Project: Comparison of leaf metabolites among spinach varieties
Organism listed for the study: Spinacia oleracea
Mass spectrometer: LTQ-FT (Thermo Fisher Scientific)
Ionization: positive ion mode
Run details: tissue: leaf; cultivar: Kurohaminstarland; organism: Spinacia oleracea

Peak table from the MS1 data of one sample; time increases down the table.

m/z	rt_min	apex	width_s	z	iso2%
236.183	6.73	1.6e4	12	-	-
380.031	6.76	3.0e4	16	-	-
204.087	6.76	2.5e4	24	-	-
704.212	6.76	2.3e4	10	2	-
495.114	6.79	3.1e4	12	-	-
360.142	6.79	2.5e4	17	-	-
783.215	6.79	1.7e4	7	-	-
352.259	6.79	1.5e4	10	-	-
381.086	6.79	7.9e3	13	-	-
490.176	6.82	3.3e4	20	-	-
1101.693	6.82	1.4e4	10	-	-
1495.727	6.92	4.9e4	17	-	-
159.111	6.92	4.1e4	7	-	-
118.086	6.92	2.4e4	11	-	-
366.285	6.94	4.1e4	14	-	-
394.307	6.94	2.7e4	23	-	-
235.180	7.03	5.5e4	6	-	-
322.113	7.03	3.0e4	10	-	-
380.032	7.06	3.5e4	19	-	-
376.030	7.06	1.7e4	161	-	-
237.060	7.10	4.2e4	10	-	-
810.377	7.10	8.4e3	8	-	-
540.191	7.13	5.5e4	13	-	-
381.071	7.13	1.5e4	35	-	-
378.027	7.13	1.3e4	238	-	-
702.265	7.16	4.3e4	21	-	-
564.176	7.16	3.4e4	12	-	-
115.086	7.16	1.5e4	19	-	-
235.165	7.16	1.3e4	12	-	-
150.058	7.19	2.2e4	6	-	-
495.113	7.22	3.2e4	12	-	-
382.082	7.22	2.4e4	13	-	-
811.916	7.22	1.3e4	13	-	-
150.058	7.26	5.2e4	8	-	-
377.041	7.28	3.2e4	26	-	-
236.184	7.28	1.9e4	19	-	-
249.206	7.33	2.5e4	33	-	-
765.133	7.35	1.5e4	25	-	-
573.105	7.38	5.0e4	25	-	-
402.087	7.40	4.6e4	6	-	-
